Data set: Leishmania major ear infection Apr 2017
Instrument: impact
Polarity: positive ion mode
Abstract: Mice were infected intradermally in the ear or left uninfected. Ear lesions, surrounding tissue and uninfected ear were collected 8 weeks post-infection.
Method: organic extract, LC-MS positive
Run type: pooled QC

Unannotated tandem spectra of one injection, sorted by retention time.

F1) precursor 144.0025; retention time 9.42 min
79.004:24 | 81.003:20 | 81.050:9 | 84.968:100 | 88.999:15 | 95.018:12 | 96.998:12 | 97.015:66 | 99.011:44 | 102.977:16 | 120.029:32 | 120.983:9 | 121.945:9 | 121.971:61 | 122.024:62 | 123.969:15 | 133.960:10 | 139.958:9

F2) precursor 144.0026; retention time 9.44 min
81.002:21 | 83.027:10 | 84.968:100 | 97.013:48 | 97.980:9 | 99.010:24 | 99.949:8 | 104.019:14 | 107.031:12 | 113.035:12 | 117.002:9 | 120.030:21 | 121.973:71 | 122.025:79 | 126.973:10 | 128.970:11 | 131.969:27 | 140.042:12

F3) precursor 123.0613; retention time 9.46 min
77.026:10 | 78.043:15 | 80.058:100 | 84.966:8 | 88.032:26 | 89.002:7 | 90.954:28 | 91.026:9 | 95.013:12 | 96.053:20 | 97.037:18 | 99.011:30 | 99.953:41 | 108.964:13 | 110.066:11 | 115.974:11 | 117.964:46 | 123.062:91

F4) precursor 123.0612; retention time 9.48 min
77.049:12 | 80.059:88 | 88.031:24 | 89.957:10 | 90.955:38 | 96.050:21 | 97.014:13 | 99.955:41 | 100.939:9 | 105.074:19 | 107.065:9 | 109.952:14 | 111.964:12 | 113.969:13 | 117.966:18 | 118.964:11 | 119.993:9 | 123.061:100

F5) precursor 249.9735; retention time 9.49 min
120.986:8 | 148.968:9 | 158.069:8 | 166.968:10 | 167.921:17 | 168.926:9 | 169.919:10 | 178.920:8 | 184.974:14 | 185.929:12 | 186.946:15 | 191.947:8 | 200.951:8 | 203.941:100 | 205.937:18 | 208.957:12 | 209.957:8 | 226.957:23

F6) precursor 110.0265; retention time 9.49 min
78.007:8 | 83.003:1 | 84.013:2 | 86.013:4 | 87.012:100 | 88.012:3 | 88.961:1 | 90.955:7 | 93.020:3 | 95.021:3 | 96.017:90 | 97.017:18 | 98.016:3 | 99.954:7 | 105.022:11 | 106.022:8 | 107.022:2

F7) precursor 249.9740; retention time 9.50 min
165.915:8 | 167.922:18 | 174.993:14 | 184.974:31 | 185.933:40 | 186.949:9 | 187.972:9 | 190.936:8 | 192.930:15 | 194.914:8 | 203.941:100 | 204.936:14 | 205.942:20 | 208.944:19 | 226.926:9 | 226.959:27 | 234.954:14 | 238.069:8

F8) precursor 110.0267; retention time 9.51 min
75.007:2 | 78.007:14 | 84.013:2 | 86.014:4 | 87.012:100 | 88.011:4 | 88.961:1 | 90.955:5 | 93.015:2 | 95.018:4 | 96.016:97 | 97.017:7 | 97.036:2 | 97.959:3 | 99.955:7 | 105.021:9 | 106.021:6 | 106.967:2

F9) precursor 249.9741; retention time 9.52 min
84.969:20 | 93.080:10 | 128.168:11 | 140.987:14 | 146.894:10 | 167.922:17 | 174.989:41 | 184.981:10 | 185.935:23 | 186.942:22 | 187.928:20 | 203.943:100 | 204.952:18 | 205.941:20 | 216.954:15 | 223.957:15 | 226.954:13 | 234.956:21

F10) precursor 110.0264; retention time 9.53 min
75.005:1 | 77.011:1 | 78.007:7 | 83.004:2 | 84.007:1 | 86.015:5 | 87.012:100 | 88.013:3 | 90.955:9 | 96.017:93 | 97.017:9 | 97.036:2 | 97.961:1 | 98.016:2 | 99.955:6 | 100.951:2 | 105.021:11 | 106.022:8

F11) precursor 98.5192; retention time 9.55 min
74.947:5 | 79.030:5 | 87.011:100 | 87.033:4 | 88.000:4 | 88.090:2 | 89.941:3 | 90.955:29 | 92.956:2 | 96.017:89 | 97.016:7

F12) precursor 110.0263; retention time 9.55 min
77.012:1 | 78.009:9 | 86.014:4 | 87.012:100 | 87.065:1 | 88.011:3 | 88.957:2 | 90.955:6 | 92.938:1 | 93.013:2 | 95.020:2 | 96.017:65 | 97.017:9 | 98.013:2 | 99.954:5 | 102.955:1 | 105.023:7 | 106.022:6

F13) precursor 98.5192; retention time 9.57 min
78.008:12 | 79.011:4 | 80.977:4 | 81.889:2 | 84.014:4 | 85.018:4 | 87.011:100 | 88.008:4 | 88.033:2 | 89.956:2 | 90.955:25 | 95.019:6 | 96.016:79 | 96.133:4

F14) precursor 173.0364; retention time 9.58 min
80.999:23 | 84.967:53 | 89.000:20 | 89.948:16 | 90.952:18 | 97.014:24 | 99.008:82 | 104.017:24 | 107.957:57 | 112.964:16 | 122.026:100 | 125.968:31 | 127.002:49 | 132.010:35 | 133.977:25 | 142.993:20 | 148.989:39 | 150.018:44

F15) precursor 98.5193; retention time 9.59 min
75.007:8 | 78.007:5 | 79.003:4 | 82.091:5 | 87.012:70 | 90.934:4 | 90.954:38 | 95.021:4 | 95.957:4 | 96.016:100

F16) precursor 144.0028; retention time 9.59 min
76.958:8 | 79.004:59 | 84.967:100 | 89.000:21 | 97.979:14 | 98.980:8 | 99.002:17 | 100.124:8 | 110.979:8 | 117.028:14 | 119.026:10 | 119.947:12 | 121.973:70 | 122.026:65 | 122.975:9 | 124.982:13 | 127.985:11 | 138.993:10

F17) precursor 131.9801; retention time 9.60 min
74.987:11 | 79.004:18 | 81.000:9 | 86.104:27 | 87.098:10 | 90.955:100 | 92.956:23 | 94.017:24 | 97.016:39 | 98.008:13 | 99.009:25 | 103.916:9 | 104.012:10 | 106.021:19 | 107.022:10 | 108.961:27 | 115.969:19 | 125.970:12

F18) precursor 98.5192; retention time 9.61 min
74.983:2 | 78.007:24 | 79.993:5 | 84.007:5 | 85.998:5 | 86.012:5 | 87.011:99 | 89.961:3 | 90.929:3 | 90.954:50 | 91.955:4 | 93.015:5 | 94.020:4 | 95.034:5 | 96.017:100 | 96.954:4 | 97.016:9

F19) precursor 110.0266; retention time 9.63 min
78.007:3 | 84.009:2 | 86.014:3 | 87.012:100 | 88.012:2 | 90.955:6 | 95.020:4 | 96.017:82 | 97.018:6 | 98.014:2 | 99.954:8 | 105.022:11 | 106.022:4

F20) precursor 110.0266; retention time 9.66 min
75.005:1 | 78.006:13 | 83.004:2 | 85.010:1 | 86.014:5 | 87.012:100 | 88.012:4 | 88.031:1 | 90.955:7 | 95.019:3 | 96.016:95 | 97.016:6 | 97.961:1 | 98.016:2 | 99.955:9 | 105.021:10 | 106.021:4 | 106.970:1

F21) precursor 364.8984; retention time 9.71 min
84.964:22 | 210.920:17 | 244.910:15 | 263.906:21 | 275.841:19 | 279.813:20 | 288.886:17 | 299.888:15 | 305.867:39 | 311.911:22 | 313.382:18 | 323.371:16 | 323.870:100 | 324.875:21 | 325.883:35 | 334.854:20 | 339.917:16 | 341.892:22

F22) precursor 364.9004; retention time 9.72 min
202.866:11 | 203.919:10 | 239.878:11 | 240.894:11 | 263.912:10 | 302.912:16 | 303.891:14 | 305.863:44 | 306.866:13 | 307.883:15 | 315.392:16 | 321.341:12 | 323.874:100 | 325.892:13 | 326.877:14 | 335.353:10 | 337.868:14 | 341.887:11

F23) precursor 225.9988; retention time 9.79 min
97.977:17 | 113.971:33 | 116.977:19 | 118.950:56 | 118.971:16 | 122.973:23 | 136.961:29 | 138.969:22 | 141.963:35 | 146.964:21 | 156.980:26 | 158.993:23 | 166.963:23 | 174.991:100 | 181.953:24 | 184.973:64 | 192.997:21 | 203.945:23

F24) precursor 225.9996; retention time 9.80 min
84.967:9 | 90.956:21 | 97.974:14 | 113.970:23 | 116.979:32 | 117.987:9 | 118.950:27 | 118.975:12 | 128.955:15 | 131.978:24 | 136.959:28 | 138.960:11 | 153.963:10 | 163.941:9 | 174.990:100 | 178.979:10 | 184.974:44 | 203.942:13

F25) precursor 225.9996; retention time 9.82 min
90.955:27 | 97.976:40 | 107.957:15 | 113.970:38 | 114.979:17 | 116.977:29 | 118.949:29 | 118.971:18 | 127.983:14 | 128.945:30 | 136.957:47 | 153.960:27 | 156.979:24 | 163.941:17 | 167.923:13 | 174.990:100 | 176.988:19 | 184.972:81

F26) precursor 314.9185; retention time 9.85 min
84.968:52 | 92.994:22 | 156.889:22 | 174.908:27 | 192.912:25 | 228.898:22 | 263.906:100 | 264.912:39 | 265.913:38 | 266.893:17 | 266.911:26 | 273.894:18 | 275.888:15 | 281.915:22 | 291.902:43 | 292.881:16 | 294.925:27 | 312.932:56

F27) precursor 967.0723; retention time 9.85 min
155.004:10 | 185.951:10 | 245.939:11 | 247.937:12 | 250.915:16 | 258.972:13 | 299.929:9 | 317.945:10 | 320.875:9 | 321.935:23 | 453.964:11 | 565.959:17 | 677.979:20 | 678.972:11 | 789.991:12 | 797.208:12 | 922.011:100 | 923.014:16

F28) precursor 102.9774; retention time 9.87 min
74.983:11 | 79.026:59 | 88.030:100 | 89.025:15 | 97.016:12 | 97.036:57 | 100.948:16

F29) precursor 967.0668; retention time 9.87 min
247.941:15 | 248.029:6 | 250.915:7 | 297.919:5 | 321.931:13 | 432.003:6 | 468.304:7 | 565.961:12 | 643.272:5 | 677.979:14 | 756.320:7 | 778.393:7 | 783.247:6 | 789.995:13 | 877.724:6 | 921.935:6 | 922.010:100 | 923.014:21

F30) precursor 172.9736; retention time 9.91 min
79.005:24 | 80.989:13 | 84.967:100 | 97.016:30 | 99.009:28 | 102.977:23 | 107.956:11 | 118.939:11 | 122.025:75 | 125.966:36 | 127.004:13 | 133.987:13 | 141.963:12 | 142.990:19 | 143.020:11 | 148.983:12 | 150.025:21 | 159.976:14

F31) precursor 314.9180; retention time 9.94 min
84.968:100 | 85.000:18 | 136.942:20 | 182.933:27 | 192.912:36 | 210.921:20 | 213.086:15 | 257.893:26 | 263.809:18 | 263.906:92 | 264.912:22 | 266.913:28 | 273.893:77 | 274.901:22 | 291.898:29 | 294.920:37 | 296.103:16 | 312.934:23

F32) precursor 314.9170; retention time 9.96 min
84.967:61 | 102.979:22 | 182.932:14 | 192.922:15 | 200.940:16 | 210.923:32 | 243.870:15 | 245.898:20 | 256.946:18 | 263.908:100 | 264.914:37 | 265.910:14 | 266.919:21 | 267.917:17 | 273.896:20 | 274.888:15 | 291.905:18 | 312.935:17

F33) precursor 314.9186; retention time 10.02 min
84.967:42 | 156.896:23 | 174.902:32 | 192.915:38 | 210.924:17 | 227.888:28 | 230.898:17 | 237.885:32 | 238.930:21 | 261.893:16 | 263.908:100 | 264.908:39 | 266.912:27 | 273.897:31 | 281.913:15 | 291.899:23 | 294.921:55 | 312.932:28

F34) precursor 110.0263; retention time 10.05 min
77.020:2 | 78.007:4 | 80.055:2 | 82.074:2 | 83.005:4 | 86.015:4 | 87.012:100 | 88.015:3 | 90.955:10 | 94.994:2 | 96.017:84 | 97.016:6 | 99.956:3 | 104.000:4 | 105.006:4 | 105.023:11 | 106.021:3 | 107.016:3

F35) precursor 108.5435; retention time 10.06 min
84.008:7 | 85.990:5 | 86.012:6 | 87.012:100 | 88.031:7 | 89.959:4 | 90.883:3 | 90.954:7 | 91.956:4 | 94.999:4 | 95.018:23 | 96.017:100 | 97.017:6 | 97.958:4 | 99.952:5 | 102.021:5 | 104.002:15 | 105.021:12

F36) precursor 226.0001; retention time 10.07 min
90.952:15 | 97.978:20 | 98.976:18 | 108.967:18 | 113.971:16 | 116.977:30 | 117.983:13 | 118.950:13 | 122.971:15 | 125.964:14 | 131.977:23 | 132.969:17 | 136.964:19 | 156.978:63 | 174.960:18 | 174.991:100 | 184.977:47 | 185.931:14

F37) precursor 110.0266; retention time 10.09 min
78.007:17 | 86.919:2 | 87.012:100 | 90.955:3 | 91.010:2 | 94.015:3 | 95.018:5 | 96.016:85 | 97.016:5 | 98.011:2 | 99.955:15 | 100.949:3 | 104.003:4 | 104.024:3 | 105.021:11 | 106.021:7 | 107.024:4 | 110.028:2

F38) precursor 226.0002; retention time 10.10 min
74.960:17 | 90.955:33 | 91.959:15 | 113.970:40 | 114.966:15 | 116.976:42 | 117.985:17 | 118.947:21 | 118.972:17 | 128.948:16 | 131.981:19 | 163.946:14 | 174.993:100 | 181.955:31 | 184.972:92 | 185.975:15 | 202.982:21 | 203.945:16

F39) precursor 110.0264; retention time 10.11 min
78.007:3 | 86.012:2 | 87.012:66 | 87.077:2 | 87.115:2 | 88.014:3 | 89.008:4 | 90.954:9 | 93.014:2 | 94.015:4 | 95.018:9 | 96.017:100 | 97.018:6 | 99.954:7 | 104.001:6 | 105.003:2 | 105.020:11 | 106.019:6

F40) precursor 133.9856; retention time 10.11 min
79.004:33 | 86.992:24 | 90.955:13 | 91.910:17 | 92.907:40 | 92.955:15 | 94.998:12 | 97.012:28 | 97.973:17 | 98.893:14 | 102.948:16 | 104.004:32 | 104.057:20 | 107.045:17 | 109.981:11 | 115.962:32 | 116.922:24 | 133.987:100

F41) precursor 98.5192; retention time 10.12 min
84.010:19 | 87.013:100 | 88.960:6 | 89.980:7 | 90.955:41 | 94.013:7 | 96.017:88

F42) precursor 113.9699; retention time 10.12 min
78.993:3 | 90.008:5 | 90.955:100 | 95.025:5 | 96.015:3 | 97.977:3 | 100.951:21 | 101.941:2 | 108.964:43 | 110.983:5 | 113.970:17

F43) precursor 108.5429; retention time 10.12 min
78.007:21 | 82.079:8 | 84.013:8 | 86.012:8 | 87.013:52 | 93.053:9 | 94.012:6 | 95.029:7 | 96.017:100 | 97.017:16 | 100.947:7 | 104.003:5 | 105.020:16

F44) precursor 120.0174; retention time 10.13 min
77.945:7 | 78.956:4 | 78.992:50 | 91.958:5 | 95.957:9 | 97.002:100 | 114.008:6 | 115.014:11

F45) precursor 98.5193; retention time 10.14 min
74.961:8 | 76.988:6 | 77.010:7 | 78.010:12 | 84.013:9 | 87.011:100 | 88.031:13 | 88.959:6 | 90.956:31 | 95.001:9 | 95.020:9 | 96.016:59

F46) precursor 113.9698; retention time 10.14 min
74.947:3 | 90.955:100 | 91.955:3 | 93.025:4 | 99.013:10 | 100.931:2 | 100.950:15 | 106.953:3 | 108.964:23 | 109.016:4 | 110.982:3

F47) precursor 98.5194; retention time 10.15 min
80.977:5 | 86.016:10 | 87.011:70 | 88.031:7 | 90.950:12 | 96.017:100 | 96.131:4

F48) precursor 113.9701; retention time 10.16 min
90.955:100 | 100.948:17 | 108.019:4 | 108.963:10 | 113.968:3

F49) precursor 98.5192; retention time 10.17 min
74.962:11 | 74.985:18 | 79.004:8 | 79.025:9 | 84.957:9 | 86.016:10 | 87.011:74 | 88.011:12 | 88.960:9 | 90.953:74 | 91.957:8 | 95.017:13 | 96.016:100 | 97.016:28

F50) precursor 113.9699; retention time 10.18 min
80.020:7 | 90.954:100 | 91.008:5 | 99.013:6 | 99.951:6 | 100.950:27 | 108.966:35 | 113.969:6

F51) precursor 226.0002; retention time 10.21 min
84.969:21 | 90.955:32 | 97.978:20 | 102.979:18 | 113.971:23 | 116.979:64 | 117.986:20 | 118.949:26 | 131.984:17 | 136.957:18 | 138.966:14 | 156.980:43 | 158.997:36 | 163.944:13 | 174.989:100 | 184.974:77 | 203.003:12 | 204.941:16

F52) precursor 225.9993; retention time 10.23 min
74.963:20 | 90.956:41 | 113.973:23 | 114.976:15 | 116.973:30 | 117.986:26 | 118.949:48 | 131.977:24 | 136.962:25 | 138.969:16 | 145.940:18 | 158.993:22 | 163.947:23 | 174.990:80 | 178.956:25 | 184.974:100 | 192.995:14 | 204.970:13

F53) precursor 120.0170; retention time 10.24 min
78.992:41 | 84.966:15 | 86.027:15 | 88.962:7 | 89.956:7 | 93.967:4 | 95.953:8 | 97.002:100 | 98.003:9 | 99.007:6 | 115.014:6

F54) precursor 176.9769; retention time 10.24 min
79.004:57 | 84.020:15 | 88.960:30 | 90.954:52 | 91.966:12 | 95.016:33 | 97.014:100 | 104.055:12 | 105.050:12 | 107.001:40 | 114.977:17 | 117.947:24 | 125.007:40 | 134.989:16 | 148.124:15 | 149.023:13 | 158.974:21 | 164.918:13

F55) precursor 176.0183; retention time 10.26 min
79.005:36 | 84.967:36 | 86.011:20 | 88.960:23 | 95.014:30 | 97.014:100 | 105.940:27 | 106.997:19 | 109.007:23 | 114.133:20 | 125.009:59 | 135.011:18 | 138.958:44 | 148.028:18 | 154.970:20 | 156.984:23 | 158.976:36 | 170.970:24

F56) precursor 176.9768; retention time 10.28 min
79.003:57 | 84.964:52 | 90.955:43 | 95.016:37 | 97.014:100 | 107.000:22 | 108.966:27 | 113.971:20 | 120.927:21 | 122.977:17 | 123.101:17 | 125.010:72 | 128.954:17 | 138.980:17 | 141.964:18 | 142.986:22 | 148.003:20 | 158.973:16

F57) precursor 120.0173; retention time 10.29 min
78.993:67 | 80.981:9 | 88.950:7 | 89.972:9 | 90.950:7 | 95.959:8 | 97.002:100 | 103.063:7 | 104.067:8 | 115.011:23

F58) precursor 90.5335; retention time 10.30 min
86.027:66 | 87.013:100 | 88.030:81

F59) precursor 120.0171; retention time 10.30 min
78.994:45 | 83.939:13 | 86.026:12 | 90.951:8 | 97.002:100 | 98.999:9 | 104.956:7 | 104.988:5 | 105.003:11 | 113.971:10 | 115.011:30

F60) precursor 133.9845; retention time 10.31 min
79.059:31 | 84.966:23 | 92.953:21 | 97.016:100 | 108.082:22 | 108.962:45 | 110.961:14 | 115.976:38 | 116.939:24 | 116.981:23 | 124.981:29 | 133.985:91

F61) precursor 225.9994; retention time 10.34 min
113.972:25 | 116.980:23 | 117.985:13 | 118.974:20 | 119.954:13 | 129.984:12 | 136.956:18 | 140.982:15 | 145.937:15 | 154.970:12 | 159.972:12 | 174.990:100 | 184.975:98 | 185.928:13 | 186.965:18 | 193.002:17 | 202.984:17 | 203.946:17

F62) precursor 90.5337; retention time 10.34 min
76.523:100 | 77.551:4 | 79.519:9 | 83.784:7 | 85.511:10 | 85.527:39 | 88.031:6

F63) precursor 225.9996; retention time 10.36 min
84.968:13 | 90.957:21 | 97.973:12 | 116.978:24 | 117.990:10 | 118.949:9 | 121.960:9 | 125.973:8 | 131.973:17 | 134.019:9 | 154.969:10 | 156.981:18 | 166.965:14 | 174.990:100 | 176.910:8 | 184.975:57 | 202.951:13 | 202.980:8

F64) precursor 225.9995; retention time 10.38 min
84.969:11 | 90.955:18 | 97.976:13 | 113.970:30 | 116.978:30 | 118.948:29 | 118.975:17 | 119.982:15 | 123.951:11 | 131.968:14 | 131.986:12 | 145.934:21 | 156.980:26 | 163.943:21 | 174.991:100 | 181.955:14 | 184.973:50 | 203.943:11

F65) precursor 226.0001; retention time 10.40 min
84.975:8 | 90.956:13 | 97.976:11 | 116.975:8 | 117.985:15 | 118.947:14 | 118.974:15 | 136.960:11 | 138.968:14 | 156.977:18 | 160.973:10 | 166.971:13 | 167.914:13 | 174.991:100 | 178.951:12 | 184.972:45 | 202.975:12 | 203.942:9

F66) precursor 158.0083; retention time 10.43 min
79.005:30 | 88.988:10 | 90.954:17 | 97.015:100 | 97.976:10 | 104.003:10 | 106.999:51 | 113.970:14 | 115.974:10 | 116.995:15 | 124.984:13 | 125.009:33 | 133.987:34 | 135.947:13 | 136.957:15 | 142.990:88 | 151.995:12 | 152.958:14

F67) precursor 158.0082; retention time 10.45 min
79.004:74 | 90.955:45 | 97.015:92 | 97.976:12 | 104.003:39 | 106.971:11 | 107.000:62 | 108.966:10 | 116.983:20 | 125.007:12 | 131.978:11 | 133.987:59 | 134.945:13 | 134.991:11 | 136.954:15 | 142.990:100 | 143.987:12 | 152.956:12

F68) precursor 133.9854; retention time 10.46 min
74.937:30 | 79.003:44 | 90.954:35 | 90.970:35 | 92.031:39 | 95.989:42 | 97.004:27 | 97.014:41 | 97.965:45 | 104.004:49 | 107.999:45 | 115.974:58 | 116.935:100 | 120.930:24 | 125.012:48 | 128.916:34 | 131.976:17 | 133.985:61

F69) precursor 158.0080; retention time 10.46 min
79.005:58 | 90.954:41 | 97.015:99 | 97.970:8 | 100.949:8 | 106.998:26 | 113.968:23 | 114.979:8 | 116.983:13 | 124.980:15 | 125.008:49 | 126.962:7 | 131.980:9 | 133.986:65 | 136.955:11 | 142.990:100 | 143.985:9 | 152.960:7

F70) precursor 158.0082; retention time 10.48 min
79.005:63 | 81.021:8 | 88.989:7 | 90.956:21 | 97.014:45 | 100.954:6 | 104.004:14 | 107.001:12 | 108.965:7 | 115.977:8 | 116.982:9 | 124.980:13 | 125.008:45 | 133.985:69 | 136.957:10 | 142.991:100 | 143.991:14 | 153.959:6

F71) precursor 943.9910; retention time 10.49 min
248.920:7 | 483.775:8 | 509.845:5 | 571.914:8 | 582.774:8 | 612.278:7 | 653.021:7 | 708.633:7 | 728.619:7 | 731.327:6 | 748.668:5 | 766.850:9 | 776.091:6 | 784.658:5 | 791.101:8 | 809.918:10 | 913.178:6 | 943.993:100

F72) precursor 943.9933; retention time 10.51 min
559.882:9 | 590.749:11 | 611.930:16 | 667.782:11 | 686.658:9 | 691.719:13 | 702.155:12 | 703.928:12 | 709.182:16 | 709.338:10 | 740.720:6 | 743.570:13 | 744.630:7 | 795.524:12 | 796.132:7 | 810.066:7 | 924.019:9 | 943.983:100
